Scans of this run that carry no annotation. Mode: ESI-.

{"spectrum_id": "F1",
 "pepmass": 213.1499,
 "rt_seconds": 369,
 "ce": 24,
 "peaks": [[59.013,21.3],[105.848,18.8],[119.017,20.9],[122.901,20.2],[151.808,23.5],[169.126,22.4],[180.034,23.5],[180.859,44.1],[211.135,26.4],[213.151,100.0]]}

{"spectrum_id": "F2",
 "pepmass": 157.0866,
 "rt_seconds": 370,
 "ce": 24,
 "peaks": [[57.974,6.5],[59.012,14.5],[66.896,3.1],[70.101,3.6],[89.023,4.2],[97.065,3.5],[98.938,7.2],[99.925,5.1],[100.932,27.1],[113.096,10.9],[113.925,22.4],[115.920,100.0],[116.071,4.0],[116.928,9.4],[139.077,5.1],[154.946,4.1],[157.086,25.0]]}

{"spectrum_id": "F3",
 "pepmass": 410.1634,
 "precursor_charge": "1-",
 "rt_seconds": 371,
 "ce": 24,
 "peaks": [[52.007,5.8],[92.073,8.1],[130.986,9.5],[325.185,100.0],[326.189,30.1],[410.160,9.3]]}

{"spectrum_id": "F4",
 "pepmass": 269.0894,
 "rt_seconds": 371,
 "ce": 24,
 "peaks": [[59.012,100.0],[165.091,26.7],[229.898,29.4],[267.233,53.1]]}

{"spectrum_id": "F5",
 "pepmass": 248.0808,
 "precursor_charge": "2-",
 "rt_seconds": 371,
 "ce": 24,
 "peaks": [[50.023,13.0],[54.162,10.1],[58.962,10.5],[81.467,11.4],[81.523,11.7],[86.284,12.3],[97.893,12.6],[117.970,15.1],[168.055,13.1],[248.081,100.0],[258.694,15.9],[284.015,17.1]]}

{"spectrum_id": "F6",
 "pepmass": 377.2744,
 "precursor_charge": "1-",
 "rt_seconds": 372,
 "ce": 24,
 "peaks": [[74.665,82.7],[75.541,89.6],[76.725,87.4],[110.089,89.9],[112.712,84.1],[116.448,87.2],[131.439,83.1],[139.101,100.0],[201.327,92.9]]}

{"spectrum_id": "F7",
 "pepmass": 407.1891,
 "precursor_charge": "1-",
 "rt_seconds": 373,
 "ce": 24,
 "peaks": [[55.891,6.6],[65.098,6.2],[86.998,7.6],[117.841,8.8],[325.185,100.0],[326.189,17.8],[326.890,8.6]]}

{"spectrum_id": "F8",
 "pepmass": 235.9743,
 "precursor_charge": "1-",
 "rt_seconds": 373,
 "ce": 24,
 "peaks": [[59.013,100.0],[191.984,6.5],[207.953,4.0]]}

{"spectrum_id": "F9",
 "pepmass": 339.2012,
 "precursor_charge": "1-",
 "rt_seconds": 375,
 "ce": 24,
 "peaks": [[65.069,5.2],[103.873,4.9],[104.091,5.6],[191.962,5.2],[248.003,5.2],[303.862,6.3],[337.185,9.0],[339.201,100.0]]}

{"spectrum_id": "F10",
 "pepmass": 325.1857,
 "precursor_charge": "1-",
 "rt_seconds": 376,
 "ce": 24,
 "peaks": [[183.012,1.1],[325.185,100.0]]}

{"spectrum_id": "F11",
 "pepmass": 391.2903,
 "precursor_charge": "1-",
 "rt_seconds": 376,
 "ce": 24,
 "peaks": [[59.013,100.0],[91.898,3.4]]}

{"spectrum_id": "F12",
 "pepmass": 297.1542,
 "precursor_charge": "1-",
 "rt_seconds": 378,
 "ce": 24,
 "peaks": [[51.062,2.5],[116.109,2.6],[297.154,100.0]]}

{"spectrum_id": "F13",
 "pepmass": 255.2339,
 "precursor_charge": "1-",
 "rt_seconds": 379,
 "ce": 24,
 "peaks": [[253.219,0.8],[255.234,100.0]]}

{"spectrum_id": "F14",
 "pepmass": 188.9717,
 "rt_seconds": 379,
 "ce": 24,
 "peaks": [[52.952,9.8],[59.012,16.8],[159.014,19.5],[160.976,100.0],[188.972,17.5]]}

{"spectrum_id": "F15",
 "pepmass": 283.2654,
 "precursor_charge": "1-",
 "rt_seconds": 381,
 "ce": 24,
 "peaks": [[281.249,8.1],[283.265,100.0]]}

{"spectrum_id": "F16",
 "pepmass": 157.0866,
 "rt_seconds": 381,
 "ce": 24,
 "peaks": [[57.974,6.6],[59.012,11.2],[98.938,8.7],[100.932,23.1],[113.096,6.1],[113.925,20.6],[115.920,100.0],[116.927,5.1],[139.075,4.7],[157.087,27.0]]}

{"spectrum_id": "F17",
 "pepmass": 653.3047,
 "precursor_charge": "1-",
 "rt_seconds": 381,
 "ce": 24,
 "peaks": [[57.633,11.2],[62.457,11.7],[70.126,11.6],[106.642,11.9],[110.298,15.2],[127.399,14.1],[158.419,14.4],[158.754,14.7],[197.625,15.7],[239.564,12.9],[338.626,14.8],[653.303,100.0]]}

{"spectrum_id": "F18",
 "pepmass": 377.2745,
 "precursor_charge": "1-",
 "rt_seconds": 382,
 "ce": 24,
 "peaks": [[50.309,68.1],[50.511,70.7],[50.907,69.9],[55.683,59.8],[59.505,81.2],[60.484,76.8],[62.337,91.7],[72.729,86.7],[82.685,100.0],[124.953,96.7],[131.866,89.3],[199.404,97.9]]}

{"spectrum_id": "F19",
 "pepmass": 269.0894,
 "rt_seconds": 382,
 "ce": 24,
 "peaks": [[50.035,14.1],[59.013,100.0],[267.233,27.5]]}

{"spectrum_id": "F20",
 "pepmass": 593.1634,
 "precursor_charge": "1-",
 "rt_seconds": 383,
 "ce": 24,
 "peaks": [[86.109,22.9],[165.143,23.9],[202.954,24.2],[227.828,24.5],[482.863,24.2],[593.161,100.0]]}

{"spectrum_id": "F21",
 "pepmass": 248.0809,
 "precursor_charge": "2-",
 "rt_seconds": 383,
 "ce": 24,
 "peaks": [[52.885,11.4],[57.837,11.7],[67.109,12.6],[69.662,12.1],[81.829,11.3],[81.852,13.2],[102.821,13.6],[131.258,13.4],[138.661,13.5],[172.061,13.6],[180.899,12.4],[208.167,14.8],[248.080,100.0]]}

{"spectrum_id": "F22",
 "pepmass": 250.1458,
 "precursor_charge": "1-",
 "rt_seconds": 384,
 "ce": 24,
 "peaks": [[50.908,9.1],[54.038,10.5],[61.987,23.9],[92.073,12.9],[122.053,11.8],[124.016,10.5],[248.081,18.9],[250.145,100.0]]}

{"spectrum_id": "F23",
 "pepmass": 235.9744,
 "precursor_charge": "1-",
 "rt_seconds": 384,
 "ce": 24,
 "peaks": [[59.013,100.0],[191.984,5.2],[207.952,3.1]]}

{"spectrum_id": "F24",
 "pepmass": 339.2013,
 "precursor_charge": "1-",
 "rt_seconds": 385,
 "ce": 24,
 "peaks": [[51.014,1.2],[75.082,1.2],[339.201,100.0]]}

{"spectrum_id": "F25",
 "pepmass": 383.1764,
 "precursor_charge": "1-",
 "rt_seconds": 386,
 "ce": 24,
 "peaks": [[59.013,100.0],[69.954,8.3],[274.889,10.1],[323.156,21.2]]}

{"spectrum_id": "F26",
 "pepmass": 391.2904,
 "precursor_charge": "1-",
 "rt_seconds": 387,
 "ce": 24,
 "peaks": [[59.013,100.0],[384.087,3.3]]}

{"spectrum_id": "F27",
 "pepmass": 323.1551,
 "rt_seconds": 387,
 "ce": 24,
 "peaks": [[61.987,30.5],[72.996,26.6],[78.926,20.1],[155.086,25.9],[191.160,27.8],[283.105,23.5],[315.735,26.2],[323.156,100.0]]}

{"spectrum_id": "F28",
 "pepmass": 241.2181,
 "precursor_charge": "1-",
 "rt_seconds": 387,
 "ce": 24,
 "peaks": [[59.012,4.1],[61.987,7.5],[83.947,3.4],[92.929,3.0],[99.049,2.9],[128.949,3.5],[157.847,3.5],[239.202,5.5],[241.218,100.0]]}

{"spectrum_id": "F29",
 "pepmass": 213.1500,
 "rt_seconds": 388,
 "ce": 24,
 "peaks": [[52.944,17.6],[59.012,36.3],[96.904,29.2],[168.989,28.7],[169.160,32.4],[180.858,47.2],[201.194,21.6],[213.150,100.0]]}

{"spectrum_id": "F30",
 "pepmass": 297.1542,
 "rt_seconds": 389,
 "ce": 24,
 "peaks": [[63.956,2.2],[66.052,2.8],[118.978,3.0],[175.099,2.7],[200.084,2.6],[245.209,2.8],[279.996,2.9],[297.154,100.0]]}

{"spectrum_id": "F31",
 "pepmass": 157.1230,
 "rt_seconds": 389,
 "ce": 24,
 "peaks": [[57.974,11.5],[59.012,13.5],[89.023,7.3],[98.938,3.9],[99.925,3.8],[100.932,25.9],[113.096,10.5],[113.925,19.6],[115.920,99.6],[116.927,4.6],[139.076,4.5],[157.123,100.0]]}

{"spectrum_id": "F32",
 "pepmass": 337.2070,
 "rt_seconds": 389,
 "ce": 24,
 "peaks": [[109.059,14.6],[186.065,15.4],[199.775,14.6],[337.209,100.0]]}

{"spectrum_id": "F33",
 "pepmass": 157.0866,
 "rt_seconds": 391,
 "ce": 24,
 "peaks": [[57.974,11.0],[59.012,11.8],[89.023,3.4],[98.938,8.1],[100.932,31.5],[113.096,5.6],[113.925,17.5],[115.920,100.0],[116.928,6.6],[130.039,4.2],[157.087,22.8]]}

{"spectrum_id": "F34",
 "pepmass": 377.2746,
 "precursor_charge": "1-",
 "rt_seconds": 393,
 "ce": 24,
 "peaks": [[51.965,69.0],[53.082,56.3],[92.072,78.6],[96.005,77.1],[312.925,100.0]]}

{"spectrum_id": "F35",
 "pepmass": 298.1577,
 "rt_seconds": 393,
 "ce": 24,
 "peaks": [[197.032,11.5],[298.157,100.0]]}

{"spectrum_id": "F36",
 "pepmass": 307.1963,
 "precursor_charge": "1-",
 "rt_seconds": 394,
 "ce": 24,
 "peaks": [[61.987,16.0],[141.015,11.9],[188.992,12.1],[232.959,15.0],[307.196,100.0]]}

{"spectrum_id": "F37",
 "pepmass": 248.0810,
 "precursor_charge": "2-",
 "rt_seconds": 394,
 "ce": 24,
 "peaks": [[53.822,10.8],[65.454,12.0],[65.574,11.5],[73.457,12.3],[77.451,13.6],[79.831,15.1],[99.327,13.7],[169.586,13.9],[172.419,13.0],[242.528,15.0],[248.081,100.0],[303.910,12.7]]}

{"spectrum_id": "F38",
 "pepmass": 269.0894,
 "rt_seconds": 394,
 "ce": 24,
 "peaks": [[59.012,100.0],[90.881,21.7],[196.937,19.0],[267.234,25.1]]}

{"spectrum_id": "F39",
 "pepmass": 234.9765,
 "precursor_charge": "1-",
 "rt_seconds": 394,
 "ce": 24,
 "peaks": [[59.013,100.0],[191.984,8.7],[207.952,4.9],[233.155,4.2],[234.976,3.7]]}

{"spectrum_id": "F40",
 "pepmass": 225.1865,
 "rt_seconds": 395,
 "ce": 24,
 "peaks": [[53.035,13.4],[59.012,15.5],[61.987,44.8],[175.834,13.9],[189.997,13.4],[215.865,18.4],[220.129,15.4],[225.186,100.0]]}

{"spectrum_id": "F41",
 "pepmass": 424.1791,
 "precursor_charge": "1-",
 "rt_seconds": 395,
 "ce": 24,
 "peaks": [[58.011,13.4],[339.201,100.0],[340.205,29.8],[391.847,17.5]]}

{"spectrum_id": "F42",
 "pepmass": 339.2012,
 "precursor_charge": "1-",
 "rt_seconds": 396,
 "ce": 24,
 "peaks": [[183.011,1.5],[337.207,0.9],[339.201,100.0]]}

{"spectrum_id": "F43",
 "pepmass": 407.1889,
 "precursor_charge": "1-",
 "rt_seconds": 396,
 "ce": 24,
 "peaks": [[83.043,19.2],[168.897,19.6],[325.186,70.8],[339.199,100.0],[340.201,25.9],[384.171,26.1]]}

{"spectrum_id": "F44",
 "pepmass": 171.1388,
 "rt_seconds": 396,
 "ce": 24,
 "peaks": [[52.957,6.6],[59.012,7.0],[61.987,8.8],[89.023,17.1],[92.076,11.7],[98.111,7.4],[127.112,25.6],[153.091,8.3],[154.947,16.9],[171.139,100.0]]}

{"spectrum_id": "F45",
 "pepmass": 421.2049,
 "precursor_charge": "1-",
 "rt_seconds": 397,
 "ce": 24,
 "peaks": [[191.916,9.2],[335.402,9.8],[339.201,100.0],[340.205,18.4]]}

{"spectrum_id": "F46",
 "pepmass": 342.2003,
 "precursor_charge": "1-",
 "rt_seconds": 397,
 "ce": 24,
 "peaks": [[59.012,5.7],[340.162,3.8],[340.204,100.0],[342.200,15.0]]}

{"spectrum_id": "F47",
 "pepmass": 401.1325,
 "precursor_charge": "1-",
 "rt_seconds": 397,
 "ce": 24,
 "peaks": [[65.077,20.7],[66.051,20.7],[135.139,20.7],[165.846,33.4],[224.995,21.8],[269.034,100.0]]}

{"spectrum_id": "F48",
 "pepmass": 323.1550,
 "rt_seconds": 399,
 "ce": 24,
 "peaks": [[51.549,20.3],[57.237,24.5],[61.987,24.7],[67.661,25.3],[68.873,25.7],[69.568,23.1],[74.808,25.3],[76.268,25.3],[82.298,29.4],[148.284,31.7],[323.156,100.0]]}

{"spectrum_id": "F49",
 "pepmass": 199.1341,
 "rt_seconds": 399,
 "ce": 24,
 "peaks": [[59.013,18.1],[61.987,53.1],[63.885,13.7],[197.155,16.1],[199.134,100.0]]}

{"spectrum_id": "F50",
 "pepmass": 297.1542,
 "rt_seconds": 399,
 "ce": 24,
 "peaks": [[84.058,2.1],[97.952,2.4],[147.948,2.3],[297.154,100.0]]}

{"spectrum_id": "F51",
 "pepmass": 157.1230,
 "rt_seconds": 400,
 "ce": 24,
 "peaks": [[57.974,6.7],[59.012,10.9],[92.076,3.6],[98.938,3.6],[100.932,24.8],[113.096,5.9],[113.925,17.4],[115.920,100.0],[116.070,3.5],[116.927,4.1],[139.076,3.2],[157.123,80.3]]}

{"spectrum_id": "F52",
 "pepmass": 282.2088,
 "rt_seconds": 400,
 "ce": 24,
 "peaks": [[137.898,30.9],[217.893,32.1],[273.160,30.3],[282.209,100.0]]}

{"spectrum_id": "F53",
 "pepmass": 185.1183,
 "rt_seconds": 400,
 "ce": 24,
 "peaks": [[52.978,11.8],[61.987,13.8],[87.106,12.5],[93.956,15.8],[115.920,31.2],[185.118,100.0]]}

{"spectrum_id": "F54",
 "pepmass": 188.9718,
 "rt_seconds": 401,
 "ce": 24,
 "peaks": [[59.012,25.4],[61.987,10.7],[159.015,19.2],[160.976,100.0],[165.969,11.8],[177.160,10.8],[188.971,13.3]]}

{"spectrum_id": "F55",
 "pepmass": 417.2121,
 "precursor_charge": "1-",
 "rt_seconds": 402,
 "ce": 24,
 "peaks": [[59.013,15.2],[153.889,15.9],[267.014,16.9],[417.211,100.0]]}

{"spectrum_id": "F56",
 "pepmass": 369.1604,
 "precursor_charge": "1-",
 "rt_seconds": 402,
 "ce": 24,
 "peaks": [[74.819,75.3],[86.376,72.6],[92.065,76.5],[99.311,89.1],[158.709,84.6],[210.424,90.9],[211.712,85.5],[312.086,100.0]]}

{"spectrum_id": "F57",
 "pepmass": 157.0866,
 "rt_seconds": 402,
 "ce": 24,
 "peaks": [[57.974,6.4],[59.012,8.1],[89.023,4.3],[98.938,8.5],[99.924,3.0],[100.932,23.7],[113.096,8.3],[113.925,19.3],[115.920,100.0],[116.927,3.9],[122.110,3.4],[157.087,26.9]]}

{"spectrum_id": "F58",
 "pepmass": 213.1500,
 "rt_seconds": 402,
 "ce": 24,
 "peaks": [[59.013,18.2],[151.110,17.2],[179.859,29.9],[180.858,43.9],[213.151,100.0]]}

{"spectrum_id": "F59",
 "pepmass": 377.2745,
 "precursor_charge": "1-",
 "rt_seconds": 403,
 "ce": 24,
 "peaks": [[57.001,87.0],[88.103,92.4],[94.945,100.0],[187.054,92.1],[260.081,90.5]]}

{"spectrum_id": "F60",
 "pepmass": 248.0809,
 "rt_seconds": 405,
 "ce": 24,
 "peaks": [[50.128,11.8],[58.520,11.4],[80.492,14.3],[92.942,11.9],[124.411,14.9],[239.910,13.1],[248.081,100.0]]}

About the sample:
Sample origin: Homo sapiens
Mass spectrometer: Thermo Q Exactive Orbitrap
Genotype: IFITM3 overexpression
Strain: K562
Material: cultured cells
Sample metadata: chromatography: Reversed phase; ACQUITY UPLC HSS T3 (150 x 2.1mm,1.8um); group: K562 Oe-IFITM3
Study: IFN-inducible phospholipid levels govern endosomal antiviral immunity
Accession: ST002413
